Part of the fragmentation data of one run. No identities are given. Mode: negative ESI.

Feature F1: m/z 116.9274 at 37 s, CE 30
intense [above 50% of base peak]: m/z 116.927
moderate [10-50%]: m/z 99.925
faint [below 10%]: m/z 73.028, 92.003, 114.070

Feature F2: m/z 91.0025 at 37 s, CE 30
intense [above 50% of base peak]: m/z 58.041

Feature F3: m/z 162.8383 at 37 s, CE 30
intense [above 50% of base peak]: m/z 162.838
moderate [10-50%]: m/z 61.987
faint [below 10%]: m/z 116.919

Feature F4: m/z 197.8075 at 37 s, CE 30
intense [above 50% of base peak]: m/z 162.838, 197.807
moderate [10-50%]: m/z 160.841
faint [below 10%]: m/z 61.987, 141.912, 153.899

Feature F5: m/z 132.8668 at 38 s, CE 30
intense [above 50% of base peak]: m/z 132.867
faint [below 10%]: m/z 52.101, 67.222, 67.514, 71.013, 115.003

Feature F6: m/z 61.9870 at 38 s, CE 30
intense [above 50% of base peak]: m/z 61.987

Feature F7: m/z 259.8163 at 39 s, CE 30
intense [above 50% of base peak]: m/z 221.842, 223.839
faint [below 10%]: m/z 221.867, 259.816

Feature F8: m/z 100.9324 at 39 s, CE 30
intense [above 50% of base peak]: m/z 100.932
faint [below 10%]: m/z 73.028

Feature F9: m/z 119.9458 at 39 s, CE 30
intense [above 50% of base peak]: m/z 61.987
faint [below 10%]: m/z 63.750, 75.537

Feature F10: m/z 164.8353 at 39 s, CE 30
intense [above 50% of base peak]: m/z 164.836
moderate [10-50%]: m/z 121.029
faint [below 10%]: m/z 61.987, 75.007, 105.018

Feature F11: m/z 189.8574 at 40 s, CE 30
intense [above 50% of base peak]: m/z 143.864
moderate [10-50%]: m/z 61.987, 161.875, 189.858
faint [below 10%]: m/z 101.951

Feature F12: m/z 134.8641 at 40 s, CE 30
intense [above 50% of base peak]: m/z 134.864
faint [below 10%]: m/z 54.434, 56.493, 90.557, 100.072

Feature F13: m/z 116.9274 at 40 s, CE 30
intense [above 50% of base peak]: m/z 116.927
moderate [10-50%]: m/z 99.925
faint [below 10%]: m/z 61.982, 73.028

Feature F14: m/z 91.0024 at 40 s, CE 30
intense [above 50% of base peak]: m/z 79.443, 87.807

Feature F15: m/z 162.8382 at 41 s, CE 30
intense [above 50% of base peak]: m/z 162.838
moderate [10-50%]: m/z 61.987

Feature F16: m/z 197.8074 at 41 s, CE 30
intense [above 50% of base peak]: m/z 162.838, 197.807
moderate [10-50%]: m/z 160.841
faint [below 10%]: m/z 61.987, 141.911, 153.899

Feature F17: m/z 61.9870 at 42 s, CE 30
intense [above 50% of base peak]: m/z 61.987

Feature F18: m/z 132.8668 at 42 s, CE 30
intense [above 50% of base peak]: m/z 132.867
faint [below 10%]: m/z 71.013, 115.002, 122.165

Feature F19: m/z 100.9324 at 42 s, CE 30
intense [above 50% of base peak]: m/z 100.932
faint [below 10%]: m/z 55.958, 73.028

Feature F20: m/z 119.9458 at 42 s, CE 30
intense [above 50% of base peak]: m/z 61.987
faint [below 10%]: m/z 78.088

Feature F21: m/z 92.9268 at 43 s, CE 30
intense [above 50% of base peak]: m/z 92.927
moderate [10-50%]: m/z 51.945, 73.332

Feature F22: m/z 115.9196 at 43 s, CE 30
intense [above 50% of base peak]: m/z 115.920
moderate [10-50%]: m/z 116.024

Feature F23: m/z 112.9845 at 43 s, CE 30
intense [above 50% of base peak]: m/z 62.193, 68.995, 97.649

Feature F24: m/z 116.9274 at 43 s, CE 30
intense [above 50% of base peak]: m/z 116.927
moderate [10-50%]: m/z 99.925
faint [below 10%]: m/z 67.979, 73.028

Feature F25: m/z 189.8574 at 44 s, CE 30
intense [above 50% of base peak]: m/z 143.864, 161.875
moderate [10-50%]: m/z 61.987, 189.857
faint [below 10%]: m/z 101.951

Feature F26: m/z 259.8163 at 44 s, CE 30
intense [above 50% of base peak]: m/z 221.842, 223.839
faint [below 10%]: m/z 221.867, 259.817

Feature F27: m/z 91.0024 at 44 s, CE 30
intense [above 50% of base peak]: m/z 61.688, 69.689, 78.081

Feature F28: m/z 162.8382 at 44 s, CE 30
intense [above 50% of base peak]: m/z 162.838
moderate [10-50%]: m/z 61.987
faint [below 10%]: m/z 116.919

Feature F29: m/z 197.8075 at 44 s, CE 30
intense [above 50% of base peak]: m/z 162.838, 197.808
moderate [10-50%]: m/z 160.841
faint [below 10%]: m/z 61.987, 141.912, 153.899

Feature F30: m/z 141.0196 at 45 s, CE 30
intense [above 50% of base peak]: m/z 114.009, 141.020
moderate [10-50%]: m/z 65.013

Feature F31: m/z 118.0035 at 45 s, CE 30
intense [above 50% of base peak]: m/z 118.004
moderate [10-50%]: m/z 65.997
faint [below 10%]: m/z 100.925

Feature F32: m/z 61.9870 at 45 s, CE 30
intense [above 50% of base peak]: m/z 61.987

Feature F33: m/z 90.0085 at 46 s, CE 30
intense [above 50% of base peak]: m/z 90.009

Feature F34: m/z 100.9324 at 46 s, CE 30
intense [above 50% of base peak]: m/z 100.932
faint [below 10%]: m/z 88.115

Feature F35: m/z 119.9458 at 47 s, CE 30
intense [above 50% of base peak]: m/z 61.987
faint [below 10%]: m/z 92.064, 94.902

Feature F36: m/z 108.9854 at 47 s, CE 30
intense [above 50% of base peak]: m/z 81.974
moderate [10-50%]: m/z 108.985

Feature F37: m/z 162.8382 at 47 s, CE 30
intense [above 50% of base peak]: m/z 162.838
moderate [10-50%]: m/z 61.987

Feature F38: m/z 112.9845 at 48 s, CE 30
intense [above 50% of base peak]: m/z 53.644, 68.995
moderate [10-50%]: m/z 53.465, 61.146, 68.999, 70.716

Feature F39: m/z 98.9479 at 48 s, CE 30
intense [above 50% of base peak]: m/z 98.948
faint [below 10%]: m/z 82.953

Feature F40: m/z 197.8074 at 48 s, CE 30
intense [above 50% of base peak]: m/z 162.838, 197.807
moderate [10-50%]: m/z 160.841
faint [below 10%]: m/z 61.987, 141.911, 153.899

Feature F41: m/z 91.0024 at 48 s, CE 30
intense [above 50% of base peak]: m/z 57.095, 82.163

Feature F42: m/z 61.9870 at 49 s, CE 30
intense [above 50% of base peak]: m/z 61.987

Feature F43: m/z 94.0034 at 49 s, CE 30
intense [above 50% of base peak]: m/z 50.330, 53.198, 69.833, 94.003

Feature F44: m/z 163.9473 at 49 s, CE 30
intense [above 50% of base peak]: m/z 83.990
faint [below 10%]: m/z 163.947

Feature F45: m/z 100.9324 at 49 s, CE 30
intense [above 50% of base peak]: m/z 100.932
faint [below 10%]: m/z 59.013

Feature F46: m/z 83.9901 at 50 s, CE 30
intense [above 50% of base peak]: m/z 83.990
moderate [10-50%]: m/z 50.002
faint [below 10%]: m/z 51.146, 57.913, 65.194

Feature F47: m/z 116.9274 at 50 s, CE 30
intense [above 50% of base peak]: m/z 116.927
moderate [10-50%]: m/z 99.925
faint [below 10%]: m/z 73.028

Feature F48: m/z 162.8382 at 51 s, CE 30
intense [above 50% of base peak]: m/z 162.838
moderate [10-50%]: m/z 61.987

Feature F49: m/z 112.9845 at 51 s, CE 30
intense [above 50% of base peak]: m/z 63.449, 88.380, 96.698, 108.636

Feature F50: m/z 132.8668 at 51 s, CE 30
intense [above 50% of base peak]: m/z 132.867
faint [below 10%]: m/z 59.587, 61.822, 69.768, 71.012, 115.003, 130.674

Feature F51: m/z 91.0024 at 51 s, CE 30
intense [above 50% of base peak]: m/z 50.936

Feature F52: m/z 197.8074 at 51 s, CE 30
intense [above 50% of base peak]: m/z 162.838, 197.808
moderate [10-50%]: m/z 160.841
faint [below 10%]: m/z 61.987, 115.962, 117.958

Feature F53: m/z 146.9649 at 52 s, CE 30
intense [above 50% of base peak]: m/z 61.987
moderate [10-50%]: m/z 102.948
faint [below 10%]: m/z 87.924, 94.507, 98.381

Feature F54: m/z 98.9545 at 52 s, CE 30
intense [above 50% of base peak]: m/z 98.955
faint [below 10%]: m/z 56.008

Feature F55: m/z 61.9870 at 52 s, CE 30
intense [above 50% of base peak]: m/z 61.987

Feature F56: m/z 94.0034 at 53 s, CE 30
intense [above 50% of base peak]: m/z 94.004
moderate [10-50%]: m/z 64.005, 66.017

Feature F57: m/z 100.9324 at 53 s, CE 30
intense [above 50% of base peak]: m/z 100.932
faint [below 10%]: m/z 59.012, 65.972, 73.028

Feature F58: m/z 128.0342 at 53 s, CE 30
intense [above 50% of base peak]: m/z 128.034
faint [below 10%]: m/z 62.319

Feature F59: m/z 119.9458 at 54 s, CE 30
intense [above 50% of base peak]: m/z 61.987
faint [below 10%]: m/z 77.880, 116.927

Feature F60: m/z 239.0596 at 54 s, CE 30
intense [above 50% of base peak]: m/z 223.028
faint [below 10%]: m/z 91.021

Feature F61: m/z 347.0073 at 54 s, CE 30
intense [above 50% of base peak]: m/z 347.007
moderate [10-50%]: m/z 303.018
faint [below 10%]: m/z 218.191, 259.030, 295.182

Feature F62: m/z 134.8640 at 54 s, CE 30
intense [above 50% of base peak]: m/z 134.864
faint [below 10%]: m/z 57.605, 61.343, 61.726, 71.725, 81.134, 82.173, 100.078, 112.467, 131.754

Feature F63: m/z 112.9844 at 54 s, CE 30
intense [above 50% of base peak]: m/z 51.713, 83.652

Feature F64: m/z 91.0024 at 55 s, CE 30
intense [above 50% of base peak]: m/z 60.843

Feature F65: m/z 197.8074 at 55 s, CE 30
intense [above 50% of base peak]: m/z 162.838, 197.808
moderate [10-50%]: m/z 160.841
faint [below 10%]: m/z 153.899

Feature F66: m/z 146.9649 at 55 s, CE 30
intense [above 50% of base peak]: m/z 61.987
faint [below 10%]: m/z 78.114, 87.924, 102.948

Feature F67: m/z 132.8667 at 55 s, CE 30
intense [above 50% of base peak]: m/z 132.867
moderate [10-50%]: m/z 115.003
faint [below 10%]: m/z 71.013

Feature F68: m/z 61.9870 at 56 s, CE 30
intense [above 50% of base peak]: m/z 61.987

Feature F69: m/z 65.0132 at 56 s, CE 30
intense [above 50% of base peak]: m/z 65.013
faint [below 10%]: m/z 64.005

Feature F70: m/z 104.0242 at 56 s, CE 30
intense [above 50% of base peak]: m/z 72.008, 74.023, 104.025
moderate [10-50%]: m/z 99.925

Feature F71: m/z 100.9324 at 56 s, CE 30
intense [above 50% of base peak]: m/z 100.932
faint [below 10%]: m/z 73.028

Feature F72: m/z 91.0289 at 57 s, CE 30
intense [above 50% of base peak]: m/z 91.029
moderate [10-50%]: m/z 50.002, 64.018

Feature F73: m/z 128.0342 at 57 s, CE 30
intense [above 50% of base peak]: m/z 128.034

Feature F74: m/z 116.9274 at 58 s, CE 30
intense [above 50% of base peak]: m/z 116.927
moderate [10-50%]: m/z 99.925
faint [below 10%]: m/z 73.028, 90.071, 111.023

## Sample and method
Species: Arabidopsis thaliana
Instrument: Thermo Q Exactive HF hybrid Orbitrap
Sample: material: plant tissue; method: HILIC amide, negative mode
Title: Arabidopsis Nit1 knockout metabolomics
